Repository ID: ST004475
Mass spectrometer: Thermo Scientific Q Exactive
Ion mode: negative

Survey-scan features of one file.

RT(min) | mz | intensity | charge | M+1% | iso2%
5.54 | 421.244 | 1.4e5 | - | - | -
5.54 | 379.197 | 1.2e5 | - | - | -
5.54 | 168.067 | 1.2e5 | - | - | -
5.54 | 215.051 | 1.2e5 | - | - | -
5.54 | 317.160 | 1.1e5 | - | - | -
5.54 | 375.203 | 1.1e5 | - | - | -
5.54 | 419.228 | 1.1e5 | - | - | -
5.54 | 519.347 | 1.0e5 | - | - | -
5.54 | 433.244 | 9.5e4 | - | - | -
5.54 | 182.955 | 9.3e4 | - | - | -
5.54 | 391.197 | 9.2e4 | - | - | -
5.54 | 460.330 | 9.2e4 | - | - | -
5.54 | 333.156 | 8.9e4 | - | - | -
5.54 | 361.187 | 8.6e4 | - | - | -
5.54 | 299.150 | 7.9e4 | - | - | -
5.54 | 403.234 | 7.4e4 | - | - | -
5.54 | 405.213 | 7.1e4 | - | - | -
5.54 | 241.108 | 6.8e4 | - | - | -
5.54 | 321.156 | 6.7e4 | - | - | -
5.54 | 331.176 | 6.6e4 | - | - | -
5.54 | 137.061 | 6.2e4 | - | - | -
5.54 | 346.260 | 5.8e4 | - | - | -
5.54 | 495.281 | 5.8e4 | - | - | -
5.54 | 319.176 | 5.6e4 | - | - | -
5.54 | 387.202 | 5.3e4 | - | - | -
5.54 | 95.050 | 5.1e4 | - | - | -
5.54 | 195.102 | 4.3e4 | - | - | -
5.54 | 173.118 | 4.2e4 | - | - | -
5.54 | 135.051 | 4.0e4 | - | - | -
5.54 | 321.192 | 4.0e4 | - | - | -
5.54 | 109.030 | 4.0e4 | - | - | -
5.54 | 87.020 | 3.5e4 | - | - | -
5.54 | 473.275 | 3.1e4 | - | - | -
5.54 | 329.161 | 3.0e4 | - | - | -
5.55 | 352.030 | 1.8e5 | - | - | -
5.55 | 385.040 | 1.3e5 | - | - | -
5.55 | 354.028 | 7.5e4 | - | - | -
5.55 | 97.977 | 7.2e4 | - | - | -
5.55 | 235.974 | 6.0e4 | - | - | -
5.55 | 377.218 | 5.0e4 | - | - | -
5.55 | 152.047 | 4.4e4 | - | - | -
5.55 | 489.270 | 3.4e4 | - | - | -
5.56 | 534.922 | 1.8e5 | - | - | -
5.56 | 510.934 | 1.3e5 | - | - | -
5.56 | 392.937 | 1.3e5 | - | - | -
5.56 | 552.876 | 9.5e4 | - | - | -
5.56 | 431.228 | 5.5e4 | - | - | -
5.56 | 172.985 | 5.2e4 | - | - | -
5.56 | 328.900 | 4.4e4 | - | - | -
5.56 | 492.912 | 4.3e4 | - | - | -
5.57 | 630.902 | 2.4e5 | - | - | -
5.57 | 412.957 | 2.1e5 | - | - | -
5.57 | 219.006 | 1.1e5 | - | - | -
5.57 | 354.924 | 9.8e4 | - | - | -
5.57 | 396.979 | 8.9e4 | - | - | -
5.57 | 632.900 | 8.1e4 | - | - | -
5.57 | 533.928 | 7.7e4 | - | - | -
5.57 | 590.832 | 6.1e4 | - | - | -
5.57 | 451.229 | 5.2e4 | - | - | -
5.57 | 632.881 | 4.5e4 | - | - | -
5.58 | 744.852 | 2.9e5 | - | - | -
5.58 | 454.918 | 2.2e5 | - | - | -
5.58 | 157.930 | 1.7e5 | - | - | -
5.58 | 784.787 | 1.5e5 | - | - | -
5.58 | 670.836 | 7.3e4 | - | - | -
5.58 | 786.786 | 6.3e4 | - | - | -
5.58 | 139.976 | 5.8e4 | - | - | -
5.58 | 608.910 | 4.8e4 | - | - | -
5.58 | 113.001 | 4.7e4 | - | - | -
5.58 | 450.614 | 4.6e4 | - | - | -
5.59 | 506.888 | 3.3e5 | - | - | -
5.59 | 356.941 | 2.7e5 | - | - | -
5.59 | 550.879 | 2.2e5 | - | - | -
5.59 | 686.811 | 2.0e5 | 1 | 26 | 59
5.59 | 648.855 | 1.6e5 | - | - | -
5.59 | 158.970 | 1.4e5 | - | - | -
5.59 | 352.731 | 1.4e5 | - | - | -
5.59 | 97.977 | 1.4e5 | - | - | -
5.59 | 588.834 | 1.3e5 | - | - | -
5.59 | 728.879 | 1.0e5 | - | - | -
5.59 | 882.764 | 8.4e4 | - | - | -
5.59 | 604.864 | 7.4e4 | - | - | -
5.59 | 650.872 | 7.1e4 | - | - | -
5.59 | 240.952 | 5.8e4 | - | - | -
5.59 | 940.804 | 5.3e4 | - | - | -
5.59 | 187.001 | 5.2e4 | - | - | -
5.59 | 614.928 | 5.0e4 | - | - | -
5.59 | 353.210 | 4.7e4 | - | - | -
5.59 | 171.006 | 4.3e4 | - | - | -
5.59 | 145.968 | 4.0e4 | - | - | -
5.60 | 352.735 | 1.2e5 | - | - | -
5.60 | 650.853 | 7.1e4 | - | - | -
5.60 | 258.964 | 7.0e4 | - | - | -
5.60 | 884.762 | 6.6e4 | - | - | -
5.60 | 315.983 | 4.2e4 | - | - | -
5.60 | 134.945 | 3.4e4 | - | - | -
5.61 | 452.901 | 2.2e5 | 1 | 7 | 38
5.61 | 299.002 | 1.6e5 | - | - | -
5.61 | 312.932 | 1.5e5 | - | - | -
5.61 | 338.929 | 1.4e5 | - | - | -
5.61 | 134.944 | 1.4e5 | - | - | -
5.61 | 508.886 | 1.3e5 | - | - | -
5.61 | 353.158 | 1.2e5 | - | - | -
5.61 | 746.849 | 1.2e5 | - | - | -
5.61 | 552.894 | 1.1e5 | - | - | -
5.61 | 842.830 | 1.0e5 | - | - | -
5.61 | 490.914 | 8.4e4 | - | - | -
5.61 | 74.024 | 6.7e4 | - | - | -
5.61 | 414.955 | 5.1e4 | - | - | -
5.61 | 436.906 | 5.1e4 | - | - | -
5.61 | 730.876 | 4.7e4 | - | - | -
5.61 | 157.200 | 4.5e4 | - | - | -
5.61 | 534.904 | 4.2e4 | - | - | -
5.62 | 141.071 | 3.2e5 | - | - | -
5.62 | 159.053 | 2.9e5 | - | - | -
5.62 | 337.974 | 2.2e5 | 1 | 19 | -
5.62 | 158.057 | 1.7e5 | - | - | -
5.62 | 114.980 | 1.0e5 | - | - | -
5.62 | 392.880 | 9.6e4 | - | - | -
5.62 | 294.903 | 9.4e4 | - | - | -
5.62 | 156.954 | 5.2e4 | - | - | -
5.62 | 507.891 | 4.1e4 | - | - | -
5.62 | 137.996 | 3.7e4 | - | - | -
5.63 | 314.980 | 3.0e5 | - | - | -
5.63 | 157.015 | 6.4e4 | - | - | -
5.63 | 355.919 | 5.3e4 | - | - | -
5.64 | 418.974 | 2.0e5 | - | - | -
5.64 | 490.857 | 9.4e4 | - | - | -
5.64 | 294.960 | 8.9e4 | - | - | -
5.64 | 516.950 | 8.9e4 | - | - | -
5.64 | 475.291 | 3.7e4 | - | - | -
5.65 | 431.228 | 4.6e4 | - | - | -
5.65 | 520.351 | 3.9e4 | - | - | -
5.65 | 140.072 | 3.6e4 | - | - | -
5.65 | 223.028 | 3.5e4 | - | - | -
5.65 | 327.181 | 3.3e4 | - | - | -
5.66 | 124.052 | 7.1e4 | - | - | -
5.66 | 93.035 | 6.7e4 | - | - | -
5.66 | 347.171 | 6.2e4 | - | - | -
5.66 | 519.317 | 4.7e4 | - | - | -
5.66 | 401.218 | 4.2e4 | - | - | -
5.66 | 235.121 | 3.9e4 | - | - | -
5.66 | 493.301 | 3.8e4 | - | - | -
5.66 | 492.855 | 3.6e4 | - | - | -
5.66 | 191.108 | 3.4e4 | - | - | -
5.66 | 153.056 | 3.3e4 | - | - | -
5.66 | 343.176 | 3.2e4 | - | - | -
5.67 | 159.965 | 2.7e5 | - | - | -
5.67 | 180.957 | 1.7e5 | - | - | -
5.67 | 305.160 | 1.5e5 | - | - | -
5.67 | 205.989 | 9.8e4 | - | - | -
5.67 | 293.176 | 9.3e4 | - | - | -
5.67 | 391.197 | 9.2e4 | - | - | -
5.67 | 136.017 | 8.3e4 | - | - | -
5.67 | 275.150 | 8.2e4 | - | - | -
5.67 | 95.050 | 8.0e4 | - | - | -
5.67 | 137.061 | 7.6e4 | - | - | -
5.67 | 182.955 | 7.4e4 | - | - | -
5.67 | 346.260 | 7.0e4 | - | - | -
5.67 | 273.134 | 6.5e4 | - | - | -
5.67 | 449.239 | 6.4e4 | - | - | -
5.67 | 139.076 | 6.1e4 | - | - | -
5.67 | 319.176 | 6.1e4 | - | - | -
5.67 | 491.286 | 5.9e4 | - | - | -
5.67 | 201.077 | 5.9e4 | - | - | -
5.67 | 479.286 | 5.6e4 | - | - | -
5.67 | 82.030 | 5.4e4 | - | - | -
5.67 | 435.223 | 5.2e4 | - | - | -
5.67 | 379.234 | 5.2e4 | - | - | -
5.67 | 333.192 | 5.0e4 | - | - | -
5.67 | 99.047 | 5.0e4 | - | - | -
5.67 | 271.119 | 4.8e4 | - | - | -
5.67 | 177.092 | 4.6e4 | - | - | -
5.67 | 167.071 | 4.6e4 | - | - | -
5.67 | 125.097 | 4.4e4 | - | - | -
5.67 | 359.171 | 4.2e4 | - | - | -
5.67 | 283.155 | 4.2e4 | - | - | -
5.67 | 195.103 | 4.2e4 | - | - | -
5.67 | 361.223 | 4.0e4 | - | - | -
5.67 | 303.181 | 3.9e4 | - | - | -
5.67 | 153.092 | 3.9e4 | - | - | -
5.67 | 109.066 | 3.8e4 | - | - | -
5.67 | 535.291 | 3.7e4 | - | - | -
5.67 | 517.301 | 3.7e4 | - | - | -
5.67 | 317.197 | 3.1e4 | - | - | -
5.68 | 103.957 | 3.2e5 | - | - | -
5.68 | 459.327 | 3.0e5 | 1 | 38 | -
5.68 | 216.028 | 2.7e5 | - | - | -
5.68 | 99.045 | 2.2e5 | - | - | -
5.68 | 97.066 | 2.0e5 | - | - | -
5.68 | 363.202 | 2.0e5 | 1 | 21 | -
5.68 | 317.160 | 1.6e5 | - | - | -
5.68 | 379.197 | 1.6e5 | - | - | -
5.68 | 150.002 | 1.6e5 | - | - | -
5.68 | 105.955 | 1.6e5 | - | - | -
5.68 | 259.119 | 1.5e5 | - | - | -
5.68 | 168.067 | 1.3e5 | - | - | -
5.68 | 421.244 | 1.3e5 | - | - | -
5.68 | 333.155 | 1.2e5 | - | - | -
5.68 | 241.108 | 1.2e5 | - | - | -
5.68 | 375.202 | 1.2e5 | - | - | -
5.68 | 437.239 | 1.1e5 | - | - | -
5.68 | 352.213 | 1.0e5 | - | - | -
5.68 | 477.270 | 1.0e5 | - | - | -
5.68 | 419.229 | 1.0e5 | - | - | -
5.68 | 215.051 | 9.7e4 | - | - | -
5.68 | 361.187 | 9.6e4 | - | - | -
5.68 | 297.153 | 8.9e4 | - | - | -
5.68 | 403.234 | 8.9e4 | - | - | -
5.68 | 357.192 | 8.5e4 | - | - | -
5.68 | 433.244 | 8.1e4 | - | - | -
5.68 | 321.155 | 8.1e4 | - | - | -
5.68 | 299.150 | 8.0e4 | - | - | -
5.68 | 495.281 | 7.3e4 | - | - | -
5.68 | 221.155 | 7.3e4 | - | - | -
5.68 | 377.218 | 7.2e4 | - | - | -
5.68 | 415.234 | 7.1e4 | - | - | -
5.68 | 331.176 | 7.1e4 | - | - | -
5.68 | 277.129 | 7.1e4 | - | - | -
5.68 | 461.275 | 7.0e4 | - | - | -
5.68 | 109.030 | 6.9e4 | - | - | -
5.68 | 243.124 | 6.8e4 | - | - | -
5.68 | 345.192 | 6.7e4 | - | - | -
5.68 | 373.187 | 6.7e4 | - | - | -
5.68 | 403.264 | 6.3e4 | - | - | -
5.68 | 393.213 | 6.2e4 | - | - | -
5.68 | 217.108 | 6.2e4 | - | - | -
5.68 | 329.161 | 6.2e4 | - | - | -
5.68 | 453.234 | 6.2e4 | - | - | -
5.68 | 417.213 | 6.1e4 | - | - | -
5.68 | 203.092 | 6.0e4 | - | - | -
5.68 | 389.218 | 5.9e4 | - | - | -
5.68 | 493.265 | 5.6e4 | - | - | -
5.68 | 335.171 | 5.6e4 | - | - | -
5.68 | 511.275 | 5.5e4 | - | - | -
5.68 | 321.192 | 5.4e4 | - | - | -
5.68 | 405.213 | 5.3e4 | - | - | -
5.68 | 235.121 | 5.3e4 | - | - | -
5.68 | 507.281 | 5.3e4 | - | - | -
5.68 | 435.260 | 5.3e4 | - | - | -
5.68 | 535.312 | 5.2e4 | - | - | -
5.68 | 475.254 | 5.2e4 | - | - | -
5.68 | 204.968 | 4.9e4 | - | - | -
5.68 | 289.129 | 4.9e4 | - | - | -
5.68 | 463.255 | 4.8e4 | - | - | -
5.68 | 489.270 | 4.5e4 | - | - | -
5.68 | 259.155 | 4.2e4 | - | - | -
5.68 | 152.047 | 4.1e4 | - | - | -
5.68 | 245.103 | 4.1e4 | - | - | -
5.68 | 345.155 | 4.0e4 | - | - | -
5.68 | 459.260 | 4.0e4 | - | - | -
5.68 | 377.181 | 3.8e4 | - | - | -
5.68 | 261.134 | 3.8e4 | - | - | -
5.68 | 124.040 | 3.8e4 | - | - | -
5.68 | 91.050 | 3.8e4 | - | - | -
5.68 | 136.052 | 3.8e4 | - | - | -
5.68 | 139.051 | 3.8e4 | - | - | -
5.68 | 110.036 | 3.7e4 | - | - | -
5.68 | 331.140 | 3.6e4 | - | - | -
5.68 | 303.145 | 3.5e4 | - | - | -
5.68 | 123.049 | 3.4e4 | - | - | -
5.68 | 245.139 | 3.4e4 | - | - | -
5.68 | 285.182 | 3.4e4 | - | - | -
5.68 | 154.063 | 3.3e4 | - | - | -
5.68 | 102.020 | 3.1e4 | - | - | -
5.69 | 74.024 | 1.3e5 | - | - | -
5.69 | 109.041 | 1.2e5 | - | - | -
5.69 | 325.184 | 1.2e5 | - | - | -
5.69 | 224.165 | 1.2e5 | - | - | -
5.69 | 137.025 | 9.7e4 | - | - | -
5.69 | 84.028 | 8.4e4 | - | - | -
5.69 | 106.041 | 6.5e4 | - | - | -
5.69 | 151.051 | 5.5e4 | - | - | -
5.69 | 128.045 | 5.5e4 | - | - | -
5.69 | 315.145 | 5.4e4 | - | - | -
5.69 | 136.040 | 5.3e4 | - | - | -
5.69 | 225.113 | 4.8e4 | - | - | -
5.69 | 183.005 | 4.5e4 | - | - | -
5.69 | 110.025 | 4.4e4 | - | - | -
5.69 | 445.244 | 4.0e4 | - | - | -
5.69 | 235.182 | 3.9e4 | - | - | -
5.69 | 166.051 | 3.8e4 | - | - | -
5.69 | 287.150 | 3.7e4 | - | - | -
5.69 | 206.942 | 3.5e4 | - | - | -
5.69 | 389.182 | 3.4e4 | - | - | -
5.69 | 185.093 | 3.3e4 | - | - | -
5.69 | 257.139 | 3.3e4 | - | - | -
5.70 | 135.045 | 1.6e5 | - | - | -
5.70 | 123.057 | 1.2e5 | - | - | -
5.70 | 179.918 | 9.0e4 | - | - | -
5.70 | 202.029 | 6.5e4 | - | - | -
5.70 | 253.086 | 5.8e4 | - | - | -
5.70 | 289.027 | 5.5e4 | - | - | -
5.70 | 158.910 | 4.2e4 | - | - | -
5.70 | 572.860 | 3.1e4 | - | - | -
5.70 | 234.150 | 3.1e4 | - | - | -
5.71 | 148.906 | 1.4e5 | - | - | -
5.71 | 251.097 | 7.0e4 | - | - | -
5.71 | 122.061 | 5.5e4 | - | - | -
5.71 | 161.082 | 4.8e4 | - | - | -
5.71 | 173.082 | 4.3e4 | - | - | -
5.71 | 181.917 | 4.3e4 | - | - | -
5.71 | 474.883 | 3.9e4 | - | - | -
5.71 | 105.961 | 3.8e4 | - | - | -
5.71 | 156.060 | 3.0e4 | - | - | -
5.71 | 87.020 | 3.0e4 | - | - | -
5.72 | 105.955 | 1.4e5 | - | - | -
5.72 | 95.025 | 8.2e4 | - | - | -
5.72 | 199.170 | 7.3e4 | - | - | -
5.73 | 141.070 | 3.3e5 | - | - | -
5.73 | 126.056 | 1.4e5 | - | - | -
5.73 | 137.072 | 3.1e4 | - | - | -
5.74 | 162.940 | 2.7e5 | - | - | -
5.74 | 114.936 | 2.6e5 | - | - | -
5.74 | 219.002 | 1.1e5 | - | - | -
5.74 | 82.041 | 7.4e4 | - | - | -
5.74 | 96.960 | 5.3e4 | - | - | -
5.74 | 215.837 | 5.0e4 | - | - | -
5.74 | 376.906 | 4.8e4 | - | - | -
5.74 | 158.082 | 3.3e4 | - | - | -
5.75 | 94.981 | 3.2e5 | - | - | -
5.75 | 171.958 | 2.9e5 | - | - | -
5.75 | 155.874 | 2.7e5 | - | - | -
5.75 | 74.024 | 2.6e5 | - | - | -
5.75 | 251.071 | 2.4e5 | - | - | -
5.75 | 195.051 | 1.5e5 | - | - | -
5.75 | 116.935 | 1.3e5 | - | - | -
5.75 | 182.922 | 1.3e5 | - | - | -
5.75 | 116.035 | 1.2e5 | - | - | -
5.75 | 173.956 | 1.1e5 | - | - | -
5.75 | 128.035 | 1.1e5 | - | - | -
5.75 | 136.862 | 1.0e5 | - | - | -
5.75 | 88.040 | 1.0e5 | - | - | -
5.75 | 157.872 | 9.6e4 | - | - | -
5.75 | 159.066 | 9.5e4 | - | - | -
5.75 | 159.887 | 9.4e4 | - | - | -
5.75 | 177.077 | 9.2e4 | - | - | -
5.75 | 215.092 | 7.9e4 | - | - | -
5.75 | 182.920 | 7.8e4 | - | - | -
5.75 | 278.929 | 6.8e4 | - | - | -
5.75 | 224.803 | 6.8e4 | - | - | -
5.75 | 220.996 | 5.8e4 | - | - | -
5.75 | 184.919 | 5.7e4 | - | - | -
5.75 | 159.939 | 5.3e4 | - | - | -
5.75 | 232.975 | 5.2e4 | - | - | -
5.75 | 245.043 | 4.7e4 | - | - | -
5.75 | 231.087 | 4.2e4 | - | - | -
5.75 | 242.176 | 4.1e4 | - | - | -
5.75 | 164.042 | 4.0e4 | - | - | -
5.75 | 120.987 | 3.4e4 | - | - | -
5.75 | 191.092 | 3.4e4 | - | - | -
5.75 | 160.949 | 3.3e4 | - | - | -
5.75 | 187.061 | 3.2e4 | - | - | -
5.75 | 196.025 | 3.1e4 | - | - | -
5.76 | 145.050 | 3.2e5 | - | - | -
5.76 | 117.019 | 2.9e5 | - | - | -
5.76 | 116.929 | 2.9e5 | - | - | -
5.76 | 158.939 | 2.9e5 | - | - | -
5.76 | 104.021 | 2.3e5 | - | - | -
5.76 | 119.976 | 1.5e5 | - | - | -
5.76 | 156.912 | 1.2e5 | - | - | -
5.76 | 172.958 | 1.1e5 | - | - | -
5.76 | 160.935 | 1.1e5 | - | - | -
5.76 | 72.009 | 1.0e5 | - | - | -
5.76 | 236.971 | 9.2e4 | - | - | -
5.76 | 135.030 | 8.8e4 | - | - | -
5.76 | 135.971 | 7.7e4 | - | - | -
5.76 | 187.097 | 7.5e4 | - | - | -
5.76 | 96.970 | 6.9e4 | - | - | -
5.76 | 157.050 | 6.8e4 | - | - | -
5.76 | 138.860 | 6.1e4 | - | - | -
5.76 | 154.947 | 5.6e4 | - | - | -
5.76 | 99.926 | 5.6e4 | - | - | -
5.76 | 166.015 | 4.3e4 | - | - | -
5.76 | 188.056 | 4.0e4 | - | - | -
5.76 | 164.035 | 3.4e4 | - | - | -
5.76 | 162.019 | 3.3e4 | - | - | -
5.78 | 265.075 | 2.5e5 | - | - | -
5.78 | 140.994 | 1.8e5 | - | - | -
5.78 | 418.974 | 1.6e5 | - | - | -
5.78 | 305.161 | 1.5e5 | - | - | -
5.78 | 120.017 | 1.2e5 | - | - | -
5.78 | 333.155 | 1.2e5 | - | - | -
5.78 | 361.187 | 1.2e5 | - | - | -
5.78 | 278.986 | 1.1e5 | - | - | -
5.78 | 241.108 | 1.1e5 | - | - | -
5.78 | 317.160 | 9.2e4 | - | - | -
5.78 | 156.001 | 6.7e4 | - | - | -
5.78 | 184.098 | 6.2e4 | - | - | -
5.78 | 122.024 | 5.9e4 | - | - | -
5.78 | 217.108 | 5.1e4 | - | - | -
5.79 | 201.057 | 2.8e5 | - | - | -
5.79 | 459.326 | 2.6e5 | 1 | 39 | -
5.79 | 390.001 | 2.3e5 | - | - | -
5.79 | 472.003 | 1.5e5 | - | - | -
5.79 | 142.996 | 1.1e5 | - | - | -
5.79 | 813.014 | 3.4e5 | - | - | -
5.79 | 346.019 | 2.3e5 | - | - | -
5.79 | 328.984 | 1.7e5 | - | - | -
5.79 | 171.027 | 1.4e5 | - | - | -
